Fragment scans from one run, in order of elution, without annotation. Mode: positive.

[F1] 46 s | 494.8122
489.8025 = 100
318.7959 = 54
487.7977 = 39
426.8125 = 33
490.8039 = 31
319.8000 = 26
363.7871 = 24
276.7983 = 23
408.7855 = 21
409.7921 = 20

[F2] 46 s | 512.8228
489.8035 = 100
471.8034 = 58
319.7921 = 43
490.8070 = 38
318.7892 = 30
213.7916 = 25
490.8920 = 24
246.8111 = 23
308.8188 = 23
397.7944 = 22

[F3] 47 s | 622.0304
622.0286 = 100
228.9118 = 11
393.9710 = 10
289.9422 = 7
265.9527 = 6
228.9683 = 6
331.9549 = 6
540.0145 = 6
396.9484 = 5
232.9183 = 5

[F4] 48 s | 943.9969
943.9906 = 100
228.1167 = 15
850.5383 = 14
549.4117 = 14
771.5370 = 13
734.6799 = 11
674.4970 = 10
671.6653 = 9
902.6783 = 7
540.6432 = 6

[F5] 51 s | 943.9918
943.9982 = 100
437.3033 = 10
326.8456 = 9
659.6004 = 7
760.7507 = 5
773.6664 = 5
847.4180 = 5
812.4611 = 5
717.9330 = 5
780.7507 = 4

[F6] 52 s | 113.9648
100.9438 = 100
113.9652 = 91

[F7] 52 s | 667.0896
622.0329 = 100
558.0166 = 11
623.0366 = 11
329.9579 = 8
269.9366 = 6
393.9711 = 5
417.9521 = 5
353.3039 = 5
400.3141 = 5
500.8591 = 4

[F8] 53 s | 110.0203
87.0050 = 100
96.0107 = 83
98.0179 = 81
81.9416 = 58
102.0421 = 18
100.8815 = 14
93.0700 = 10

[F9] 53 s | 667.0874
622.0274 = 100
623.0391 = 18
539.9955 = 11
477.9972 = 10
152.9772 = 9
246.9250 = 7
424.7739 = 7
542.5151 = 6
393.9610 = 6
621.9424 = 6

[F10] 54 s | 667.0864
622.0322 = 100
623.0279 = 38
540.0039 = 15
191.9505 = 14
216.0286 = 9
351.9576 = 9
624.0446 = 8
394.9664 = 7
181.9986 = 7
559.0259 = 6

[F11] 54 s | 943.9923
943.9950 = 100
783.8696 = 11
514.6558 = 8
573.6486 = 7
622.0542 = 7
381.9041 = 6
402.9820 = 6
825.9131 = 5
815.7302 = 5
845.8184 = 4

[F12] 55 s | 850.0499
808.0014 = 100
809.0017 = 31
850.0464 = 30
675.9845 = 28
810.0114 = 23
297.9174 = 14
635.9570 = 11
471.9598 = 10
566.9106 = 9
683.7612 = 9

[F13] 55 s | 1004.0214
943.9903 = 100
84.0797 = 16
945.0057 = 16
928.5203 = 11
491.1911 = 8
639.8701 = 8
929.9551 = 8
957.9912 = 7
943.8822 = 7
890.4538 = 5

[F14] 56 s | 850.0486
807.9991 = 100
850.0462 = 52
809.0518 = 15
299.9263 = 14
808.9865 = 12
736.7384 = 9
675.9874 = 8
534.0286 = 8
563.9675 = 8
807.3142 = 8

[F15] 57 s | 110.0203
98.5119 = 100
89.5027 = 23
89.5141 = 14

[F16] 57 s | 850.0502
808.0062 = 100
850.0461 = 69
809.0109 = 23
583.9755 = 21
245.9489 = 18
443.8906 = 18
675.9702 = 15
338.9481 = 14
779.0995 = 14
521.9603 = 13

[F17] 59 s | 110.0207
87.0013 = 100
110.0241 = 67
82.9982 = 46
99.9507 = 45
99.0142 = 13

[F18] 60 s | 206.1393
206.1362 = 100
188.1297 = 20
102.0649 = 19
170.1170 = 18
187.0047 = 15
163.9674 = 12
128.9506 = 12
141.9552 = 8
142.1609 = 6

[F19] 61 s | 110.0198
87.0025 = 100
99.0101 = 93
110.0200 = 74
88.0249 = 58
108.0196 = 50
78.0001 = 44
90.0036 = 37
90.9557 = 11

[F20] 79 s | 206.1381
206.1350 = 100
186.9571 = 67
163.9467 = 23
181.9490 = 19
170.1242 = 19
142.9640 = 18
128.9490 = 16
177.0049 = 15
125.9883 = 14
129.9516 = 14

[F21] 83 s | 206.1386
206.1348 = 100
188.1265 = 18
158.9613 = 15
181.8358 = 13
163.9379 = 13
128.9542 = 11
181.9476 = 10
161.1078 = 8
180.9970 = 4

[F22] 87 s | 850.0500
808.0027 = 100
850.0488 = 38
248.9171 = 16
483.0061 = 14
341.2198 = 12
808.9845 = 12
254.9265 = 12
656.0635 = 12
808.1060 = 10
655.9608 = 9

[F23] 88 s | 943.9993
944.0029 = 100
882.9825 = 11
509.0350 = 8
565.7182 = 7
795.7505 = 6
655.9505 = 6
682.8534 = 6
539.0033 = 5
927.9754 = 5
841.5903 = 4

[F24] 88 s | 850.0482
808.0035 = 100
809.0043 = 20
327.9720 = 15
564.0118 = 13
216.9517 = 11
241.8335 = 10
584.9686 = 10
411.9331 = 10
534.8409 = 10
461.7898 = 9

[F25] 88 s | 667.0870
622.0272 = 100
623.0280 = 34
475.9843 = 11
624.0182 = 8
227.9260 = 8
391.9737 = 6
316.9445 = 6
374.9580 = 6
435.9367 = 5
333.9681 = 5

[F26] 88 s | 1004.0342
943.9968 = 100
944.9682 = 19
585.0645 = 15
945.0196 = 15
583.8668 = 11
325.9415 = 11
615.5880 = 9
943.8856 = 9
957.9873 = 7
685.7070 = 5

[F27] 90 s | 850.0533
807.9939 = 100
850.0495 = 19
248.9218 = 12
436.4897 = 12
625.9691 = 10
359.9437 = 9
472.9285 = 9
549.0865 = 8
460.9983 = 8
228.1223 = 7

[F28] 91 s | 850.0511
808.0032 = 100
675.9825 = 20
236.9729 = 18
543.9608 = 16
850.0461 = 15
807.9340 = 14
492.9719 = 13
809.0000 = 13
247.9349 = 13
245.9323 = 12

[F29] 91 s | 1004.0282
944.0001 = 100
944.9860 = 31
1000.5172 = 17
943.9117 = 16
557.2394 = 15
827.6840 = 12
633.8875 = 9
866.5480 = 8
936.0215 = 7
807.5258 = 7

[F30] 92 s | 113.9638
113.9645 = 100
114.0915 = 59

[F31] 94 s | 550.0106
527.0063 = 100
538.4996 = 31
184.9511 = 22
526.5052 = 21
409.1825 = 20
550.0031 = 20
508.0999 = 18
527.4886 = 17
396.7562 = 15
515.2014 = 15

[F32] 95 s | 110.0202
98.5125 = 100
110.0203 = 64
89.5058 = 42
77.9990 = 34

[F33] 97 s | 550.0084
526.9929 = 100
115.9569 = 28
134.9684 = 25
207.9660 = 21
250.0000 = 21
545.9421 = 21
527.9968 = 20
527.4911 = 18
528.0358 = 15
254.9766 = 9

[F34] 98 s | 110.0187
98.5117 = 100
87.0025 = 42
97.5174 = 15
88.5122 = 14
110.0214 = 11
89.5031 = 10

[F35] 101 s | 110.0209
110.0209 = 100
89.0081 = 30
99.0116 = 10

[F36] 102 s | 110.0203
98.5120 = 100
110.0195 = 18
89.5058 = 14
99.0139 = 10
91.3902 = 6
90.0068 = 5
89.2471 = 5

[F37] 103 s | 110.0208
87.0037 = 100
110.0180 = 73
96.9999 = 49
78.0021 = 46
99.0082 = 11

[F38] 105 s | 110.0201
98.5124 = 100
89.5099 = 35
110.0186 = 35
90.9489 = 8
98.7203 = 5

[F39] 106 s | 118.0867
118.0872 = 100
118.1207 = 14
117.1026 = 9

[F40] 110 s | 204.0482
204.0490 = 100
187.0246 = 54
186.9541 = 21
181.9563 = 15
166.9569 = 14
91.0519 = 12
186.9822 = 12
187.0986 = 11
162.9770 = 10
161.9403 = 10

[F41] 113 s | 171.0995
171.0986 = 100
149.9463 = 13
129.9537 = 11
126.0952 = 8

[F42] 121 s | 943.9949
943.9857 = 100
381.9454 = 16
221.0822 = 11
809.8522 = 10
643.3943 = 9
783.3495 = 9
737.0264 = 9
517.9121 = 8
819.8331 = 8
707.6234 = 7

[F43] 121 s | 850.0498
808.0042 = 100
808.9932 = 26
675.9856 = 19
236.9630 = 16
563.9599 = 12
332.9809 = 11
594.8411 = 11
844.0424 = 11
431.9603 = 10
698.7974 = 10

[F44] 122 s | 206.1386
206.1405 = 100
189.0151 = 39
188.0300 = 36
104.0605 = 30
180.9681 = 23
187.0201 = 22
142.9713 = 19
104.0763 = 18
177.0820 = 14
145.9249 = 13

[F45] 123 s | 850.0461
807.9985 = 100
635.9807 = 15
175.9843 = 14
177.9812 = 14
809.0051 = 13
807.9142 = 13
809.0915 = 12
228.1154 = 11
777.8010 = 10
429.9547 = 10

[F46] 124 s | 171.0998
171.1002 = 100
130.0183 = 17
147.9898 = 16
125.9952 = 14
131.9309 = 13
114.0551 = 11
84.9575 = 8

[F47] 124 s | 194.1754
153.0604 = 100
133.0886 = 89
165.0957 = 88
170.9117 = 84

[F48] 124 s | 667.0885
622.0287 = 100
623.0264 = 22
540.0030 = 16
477.9888 = 8
623.0790 = 7
203.8737 = 7
243.9380 = 6
310.0163 = 6
291.9709 = 6
269.9402 = 5

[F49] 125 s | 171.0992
171.0995 = 100
154.9952 = 19
130.9589 = 3

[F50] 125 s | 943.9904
944.0040 = 100
224.0866 = 16
735.0117 = 16
808.0104 = 14
442.9260 = 14
493.7865 = 13
443.9053 = 8
388.4011 = 8

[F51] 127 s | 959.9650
959.9683 = 100
263.8776 = 23
749.7499 = 23
837.7735 = 23
703.8540 = 21
865.3132 = 19
923.0355 = 16
921.9971 = 15
957.9806 = 15
795.6597 = 14

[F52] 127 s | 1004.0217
943.9956 = 100
945.0045 = 53
944.9529 = 22
300.2151 = 11
656.1207 = 11
531.8596 = 10
944.2863 = 9
944.1158 = 9
957.9674 = 8
985.0151 = 8

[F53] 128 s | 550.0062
526.9809 = 100
538.5035 = 70
153.0054 = 33
350.9446 = 33
115.9570 = 30
463.0316 = 30
538.9924 = 27
471.4667 = 27
527.0285 = 26
270.9250 = 25

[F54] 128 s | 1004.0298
943.9886 = 100
944.9862 = 54
946.0089 = 20
685.5786 = 18
348.8863 = 16
771.3793 = 12
900.6339 = 11
677.6013 = 10
797.6990 = 10
969.8280 = 10

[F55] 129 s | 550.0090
538.5009 = 100
526.9938 = 69
527.4896 = 47
446.0346 = 32
539.0138 = 23
155.9829 = 22
370.9726 = 19
115.9528 = 19
525.9906 = 19
440.1499 = 18

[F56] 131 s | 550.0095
526.9940 = 100
115.9613 = 52
538.4969 = 35
113.9626 = 30
133.9668 = 27
527.5034 = 27
226.1026 = 24
518.4929 = 23
299.9290 = 21
166.9315 = 17

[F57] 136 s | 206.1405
206.1407 = 100
102.0529 = 48
170.1174 = 20
126.9637 = 11

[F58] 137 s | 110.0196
110.0207 = 100
87.0055 = 89
77.9968 = 68
103.9720 = 16
99.0083 = 11

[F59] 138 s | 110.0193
110.0194 = 100
87.0054 = 36
99.0131 = 35

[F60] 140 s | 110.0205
110.0196 = 100
87.0057 = 65
77.9963 = 58
99.0204 = 53
90.9856 = 49

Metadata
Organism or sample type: Homo sapiens
MS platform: maXis
Run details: extract: methanol-water (4:1); method: C18 reverse phase, ESI positive, maXis; clinical group: severe dental caries; dentition stage: Primary; material: saliva
Project: Children Saliva
Tags: Saliva Childhood Caries Health
MassIVE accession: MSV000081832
